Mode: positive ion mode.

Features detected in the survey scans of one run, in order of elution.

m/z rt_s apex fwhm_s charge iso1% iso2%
367.146 630 4.4e1 5 2 28 -
335.254 630 3.4e1 3 - - -
100.011 630 1.4e1 4 - - -
113.964 631 5.8e1 17 - - -
112.958 631 2.4e1 3 - - -
130.967 631 3.7e1 6 - - -
111.985 632 2.0e1 4 - - -
169.977 632 1.6e1 7 - - -
515.325 633 1.3e1 4 - - -
141.960 634 6.7e1 21 - - -
113.015 635 2.0e1 12 - - -
354.269 635 3.4e1 8 - - -
335.263 636 3.2e1 9 - - -
117.955 636 1.3e1 6 - - -
186.958 636 5.7e1 5 - - -
700.365 636 4.7e1 7 - - -
617.259 636 1.7e1 3 - - -
112.520 636 1.5e1 4 - - -
100.009 637 1.6e1 3 - - -
130.965 637 3.9e1 6 - - -
367.143 637 3.4e1 7 2 29 -
452.244 638 2.3e1 7 - - -
128.954 639 4.4e1 9 - - -
156.985 639 2.2e1 4 - - -
731.291 640 2.2e1 9 - - -
368.142 640 1.5e1 5 - - -
139.988 641 4.1e1 22 - - -
130.968 641 4.7e1 6 - - -
111.983 641 2.6e1 5 - - -
115.967 642 2.4e1 8 - - -
477.274 643 2.1e1 6 - - -
154.994 643 1.8e1 4 - - -
694.399 644 4.7e1 3 1 39 -
145.932 644 2.0e1 5 - - -
140.958 644 1.4e1 3 - - -
261.219 645 2.3e1 4 - - -
335.263 646 2.3e1 5 - - -
153.988 646 1.3e1 5 - - -
140.995 646 1.8e1 8 - - -
241.887 648 3.0e1 15 - - -
186.964 648 5.9e1 3 - - -
182.982 648 1.8e1 4 - - -
169.972 649 1.6e1 6 - - -
128.952 650 5.9e1 40 - - -
171.988 650 1.4e1 5 - - -
112.518 653 1.8e1 5 - - -
258.890 653 1.6e1 6 - - -
540.314 653 1.6e1 3 - - -
145.959 654 1.8e1 4 - - -
113.965 656 7.2e1 28 - - -
141.960 656 6.8e1 12 - - -
139.987 656 4.2e1 7 - - -
577.282 657 2.0e1 8 - - -
113.017 659 2.0e1 7 - - -
184.987 659 3.7e1 9 - - -
140.996 659 2.1e1 8 - - -
115.964 660 2.9e1 25 - - -
100.012 661 1.5e1 8 - - -
130.967 662 3.8e1 29 - - -
139.989 662 4.4e1 7 - - -
243.888 663 1.8e1 3 - - -
158.002 663 1.4e1 2 - - -
169.980 663 1.9e1 9 - - -
487.248 663 1.4e1 2 - - -
110.018 664 4.7e1 55 - - -
278.220 666 2.0e1 6 - - -
577.262 666 1.7e1 2 - - -
111.520 667 3.1e1 30 - - -
113.967 668 6.0e1 12 - - -
479.290 668 3.7e1 5 - - -
184.991 668 3.2e1 5 - - -
522.347 669 3.9e1 4 - - -
241.883 669 2.8e1 6 - - -
115.967 670 2.7e1 4 - - -
101.072 670 1.4e1 5 - - -
141.960 671 6.0e1 11 - - -
186.954 671 4.0e1 4 - - -
542.339 671 2.1e1 7 - - -
111.519 672 3.0e1 24 - - -
145.960 672 1.5e1 7 - - -
469.233 672 1.3e1 4 - - -
143.959 673 2.6e1 9 - - -
117.959 673 1.4e1 4 - - -
479.297 674 3.6e1 5 - - -
113.015 674 2.1e1 3 - - -
537.298 675 3.4e1 7 - - -
505.256 675 2.9e1 8 - - -
497.315 675 1.7e1 5 - - -
112.515 676 2.0e1 18 - - -
159.966 676 1.6e1 8 - - -
579.283 676 6.5e1 9 1 31 -
579.290 677 6.9e1 12 - - -
113.963 677 6.4e1 6 - - -
110.018 677 4.9e1 137 - - -
633.196 677 2.5e1 7 - - -
140.996 677 2.0e1 7 - - -
111.981 677 1.4e1 4 - - -
637.198 677 1.3e1 10 - - -
635.198 678 2.5e1 5 - - -
101.071 678 1.6e1 9 - - -
596.312 679 1.3e1 8 - - -
497.304 679 1.7e1 2 - - -
100.010 679 1.3e1 2 - - -
522.286 680 6.3e1 4 - - -
601.255 680 1.8e1 5 - - -
580.273 681 2.1e1 4 - - -
537.306 681 3.4e1 6 - - -
112.517 681 1.9e1 5 - - -
113.014 681 1.5e1 4 - - -
113.964 682 5.4e1 18 - - -
184.985 682 3.6e1 13 - - -
139.988 683 4.7e1 28 - - -
115.964 683 2.9e1 10 - - -
100.012 683 1.4e1 8 - - -
452.245 684 3.3e1 9 - - -
635.203 684 2.1e1 5 - - -
288.625 684 1.6e1 10 - - -
452.237 685 3.2e1 5 - - -
412.207 685 2.5e1 5 - - -
154.990 685 2.4e1 3 - - -
480.307 685 2.2e1 5 - - -
287.629 685 1.3e1 3 - - -
542.323 686 5.2e1 5 - - -
111.984 686 2.5e1 7 - - -
619.262 686 1.8e1 5 - - -
469.237 687 5.1e1 11 - - -
139.986 687 4.1e1 4 - - -
488.255 687 3.7e1 6 - - -
182.969 687 3.2e1 4 - - -
287.627 687 1.8e1 4 - - -
543.321 687 1.6e1 4 - - -
559.153 687 1.4e1 4 - - -
113.012 688 1.9e1 8 - - -
336.261 688 3.2e1 8 - - -
334.249 688 1.9e1 8 - - -
489.260 689 1.9e1 4 - - -
538.297 690 4.5e1 6 - - -
143.961 690 3.9e1 18 - - -
479.300 690 7.4e1 6 - - -
532.354 690 3.2e1 7 - - -
527.237 691 4.9e1 15 - - -
115.967 691 2.6e1 4 - - -
500.280 691 1.5e1 13 - - -
169.979 691 1.3e1 7 - - -
130.968 691 3.2e1 16 - - -
579.280 692 7.5e1 12 1 38 -
523.298 692 3.2e1 4 - - -
507.277 692 3.0e1 14 - - -
529.255 692 2.8e1 7 - - -
632.193 692 2.0e1 6 - - -
287.631 693 1.7e1 4 - - -
139.987 694 5.7e1 13 - - -
488.248 694 2.6e1 5 - - -
528.241 694 1.9e1 12 - - -
186.960 694 3.8e1 4 - - -
128.952 695 3.5e1 26 - - -
111.982 695 1.6e1 3 - - -
532.346 696 2.7e1 6 - - -
130.963 696 2.4e1 6 - - -
140.993 696 2.5e1 5 - - -
140.998 697 2.9e1 7 - - -
543.316 697 1.6e1 3 - - -
538.298 697 3.2e1 8 - - -
580.287 697 1.8e1 3 - - -
141.960 698 5.9e1 8 - - -
333.249 698 4.7e1 5 - - -
241.883 698 2.6e1 10 - - -
279.236 699 2.1e1 4 - - -
412.214 699 1.3e1 5 - - -
579.287 699 5.1e1 13 - - -
261.220 699 2.6e1 10 - - -
579.272 700 4.2e1 5 - - -
619.279 700 2.6e1 5 - - -
452.238 700 1.9e1 4 - - -
601.249 700 1.6e1 5 - - -
580.300 700 2.1e1 4 - - -
522.326 701 6.9e1 6 - - -
527.238 701 3.9e1 5 - - -
101.070 701 1.5e1 19 - - -
130.968 702 3.0e1 28 - - -
560.177 702 1.6e1 5 - - -
115.964 702 3.8e1 16 - - -
182.970 702 3.3e1 4 - - -
529.248 702 2.2e1 4 - - -
635.207 704 1.3e1 4 - - -
532.354 705 2.6e1 6 - - -
112.516 705 2.4e1 28 - - -
113.016 705 2.0e1 11 - - -
496.340 705 2.9e1 5 - - -
568.230 705 1.7e1 8 - - -
184.984 706 4.2e1 13 - - -
241.885 708 2.7e1 12 - - -
140.993 708 2.6e1 8 - - -
142.989 708 1.4e1 5 - - -
279.236 708 2.7e1 5 - - -
141.961 709 7.5e1 4 - - -
243.887 709 1.7e1 7 - - -
138.980 709 1.3e1 9 - - -
489.266 711 2.8e1 3 - - -
507.278 711 1.6e1 4 - - -
572.440 712 2.3e1 5 - - -
112.520 712 2.4e1 8 - - -
143.963 713 4.4e1 4 - - -
507.267 713 2.1e1 10 - - -
522.281 714 3.6e1 4 - - -
100.014 714 1.8e1 12 - - -
269.209 715 2.3e1 7 - - -
314.239 715 1.4e1 4 - - -
113.965 716 5.8e1 88 - - -
337.282 716 2.8e1 5 - - -
352.302 716 1.6e1 4 - - -
117.960 716 1.5e1 10 - - -
313.907 716 1.3e1 5 - - -
139.987 717 5.9e1 13 - - -
484.384 717 5.8e1 18 - - -
291.258 717 2.8e1 8 - - -
454.365 717 2.4e1 4 - - -
533.371 718 2.4e1 6 - - -
424.348 718 1.8e1 5 - - -
440.357 719 6.6e1 3 - - -
415.303 719 4.3e1 5 - - -
128.954 719 3.8e1 13 - - -
423.334 719 3.3e1 4 - - -
145.959 719 2.0e1 5 - - -
380.324 719 2.5e1 9 - - -
371.273 720 4.6e1 6 - - -
186.968 720 4.6e1 7 - - -
424.359 720 1.5e1 3 - - -
396.333 721 5.0e1 18 - - -
528.401 721 3.2e1 4 - - -
139.990 721 5.3e1 5 - - -
533.374 721 2.9e1 7 - - -
507.274 721 1.8e1 6 - - -
243.887 721 1.5e1 6 - - -
141.963 722 5.7e1 6 - - -
415.297 722 5.2e1 4 - - -
165.990 722 2.4e1 16 - - -
393.320 722 1.9e1 4 - - -
467.358 722 1.9e1 9 - - -
172.978 722 1.3e1 3 - - -
440.354 723 5.9e1 4 - - -
112.516 723 2.3e1 14 - - -
402.294 724 4.9e1 13 - - -
154.994 724 1.5e1 5 - - -
379.308 724 5.6e1 8 - - -
396.338 724 4.7e1 7 - - -
366.324 724 4.1e1 9 - - -
145.956 724 2.4e1 9 - - -
485.380 724 1.4e1 5 - - -
144.981 724 1.4e1 3 - - -
113.967 725 4.9e1 4 - - -
184.982 725 3.5e1 4 - - -
241.889 725 3.0e1 10 - - -
497.344 725 6.0e1 13 - - -
184.987 725 4.8e1 16 - - -
423.330 725 2.9e1 7 - - -
111.982 725 2.0e1 11 - - -
277.178 725 2.0e1 5 - - -
352.300 726 1.4e1 6 - - -
110.017 726 4.1e1 8 - - -
336.277 726 3.6e1 4 - - -
137.967 726 1.4e1 4 - - -
459.326 727 3.4e1 3 - - -
498.390 727 2.3e1 10 - - -
277.185 727 2.1e1 5 - - -
182.968 728 4.3e1 4 - - -
528.410 728 3.7e1 7 - - -
415.301 728 6.3e1 8 - - -
454.290 729 4.5e1 7 - - -
143.961 729 5.2e1 30 - - -
130.963 729 2.4e1 9 - - -
380.336 729 2.4e1 5 - - -
489.341 730 5.0e1 8 - - -
410.351 730 3.0e1 7 - - -
100.011 730 1.7e1 5 - - -
597.294 730 1.4e1 4 - - -
291.253 730 2.8e1 4 - - -
243.888 730 1.8e1 4 - - -
440.355 731 6.4e1 6 - - -
379.302 731 5.2e1 5 - - -
358.269 731 3.7e1 7 - - -
154.972 731 3.4e1 6 - - -
128.951 731 2.6e1 3 - - -
117.961 731 1.5e1 4 - - -
141.964 732 6.1e1 4 - - -
130.967 732 1.8e1 4 - - -
111.518 733 3.5e1 7 - - -
283.224 733 1.5e1 10 - - -
327.251 733 5.3e1 10 - - -
371.279 734 6.0e1 19 - - -
165.981 734 1.8e1 5 - - -
142.991 734 1.5e1 6 - - -
277.188 734 2.2e1 6 - - -
137.964 734 1.7e1 8 - - -
115.965 736 3.7e1 32 - - -
522.348 736 4.3e1 3 - - -
497.334 738 5.3e1 4 - - -
241.887 738 4.1e1 4 - - -
117.963 738 1.6e1 3 - - -
184.984 738 5.0e1 12 - - -
130.967 738 2.3e1 3 - - -
165.986 739 2.4e1 6 - - -
327.249 740 4.1e1 8 - - -
141.960 741 6.7e1 7 - - -
154.966 741 3.3e1 7 - - -
241.883 741 2.9e1 4 - - -
101.068 741 1.9e1 3 - - -
140.998 742 2.9e1 8 - - -
579.293 742 2.1e1 5 - - -
139.988 742 6.3e1 26 - - -
186.972 742 4.2e1 6 - - -
142.989 744 1.9e1 5 - - -
522.357 744 6.7e1 16 - - -
145.953 744 2.8e1 5 - - -
112.518 745 2.7e1 20 - - -
115.966 745 3.7e1 12 - - -
128.954 745 2.6e1 4 - - -
130.962 746 1.8e1 7 - - -
101.072 746 1.6e1 5 - - -
140.952 746 2.6e1 5 - - -
130.966 746 2.5e1 8 - - -
101.068 746 2.1e1 12 - - -
158.963 747 6.0e1 23 - - -
223.989 747 3.0e1 8 - - -
100.013 747 1.7e1 10 - - -
182.967 748 4.5e1 7 - - -
523.360 748 1.9e1 10 - - -
143.960 749 6.4e1 26 - - -
137.967 749 1.9e1 6 - - -
140.992 750 3.4e1 6 - - -
517.376 750 2.0e1 7 - - -
130.961 750 1.5e1 4 - - -
223.994 751 2.6e1 5 - - -
178.994 751 1.4e1 5 - - -
473.343 751 2.4e1 6 - - -
415.308 751 1.5e1 2 - - -
141.968 752 7.7e1 4 - - -
140.951 752 2.1e1 4 - - -
154.962 753 2.5e1 4 - - -
141.990 754 2.3e1 3 - - -
512.416 754 2.2e1 8 - - -
138.978 754 1.5e1 4 - - -
517.368 755 3.6e1 5 - - -
137.965 755 1.6e1 7 - - -
140.953 755 2.3e1 5 - - -
186.974 756 4.2e1 2 - - -
138.972 756 1.6e1 3 - - -
140.996 757 3.1e1 5 - - -
556.455 757 1.3e1 5 - - -
182.964 758 5.3e1 9 - - -
139.988 759 6.8e1 14 - - -
154.970 759 4.2e1 7 - - -
522.362 760 6.2e1 4 - - -
115.964 760 3.3e1 13 - - -
468.381 760 1.9e1 3 - - -
144.980 760 1.4e1 3 - - -
301.145 760 3.3e1 6 - - -
153.962 760 1.5e1 5 - - -
111.520 761 5.6e1 77 - - -
473.345 761 5.0e1 16 - - -
165.985 761 2.0e1 10 - - -
139.990 762 6.2e1 7 - - -
112.519 762 2.9e1 9 - - -
241.885 762 2.8e1 10 - - -
125.968 762 1.5e1 11 - - -
429.320 762 6.4e1 7 - - -
101.069 763 1.9e1 7 - - -
141.961 763 7.1e1 5 - - -
143.963 763 4.7e1 4 - - -
140.998 763 3.5e1 3 - - -
101.074 764 2.3e1 17 - - -
154.967 764 3.8e1 3 - - -
424.364 764 1.6e1 10 - - -
474.366 764 1.3e1 4 - - -
473.338 765 4.8e1 5 - - -
115.967 765 3.0e1 10 - - -
223.988 765 2.9e1 6 - - -
145.952 765 2.1e1 4 - - -
137.961 765 1.6e1 6 - - -
101.508 765 1.8e1 6 - - -
124.959 766 1.6e1 6 - - -
451.367 766 1.5e1 10 - - -
153.955 766 1.5e1 3 - - -
128.952 766 3.1e1 4 - - -
158.965 768 5.1e1 2 - - -
165.987 768 2.6e1 7 - - -
100.014 768 2.2e1 11 - - -
186.975 769 4.3e1 4 - - -
243.890 769 2.8e1 4 - - -
140.953 769 2.4e1 6 - - -
424.370 769 1.7e1 6 - - -
223.992 770 3.1e1 6 - - -
256.917 770 1.3e1 3 - - -
145.955 770 2.5e1 6 - - -
117.959 770 1.7e1 10 - - -
429.318 772 6.6e1 13 1 31 -
158.962 772 5.3e1 5 - - -
165.984 773 2.2e1 6 - - -
184.986 773 6.1e1 38 - - -
140.995 773 4.2e1 10 - - -
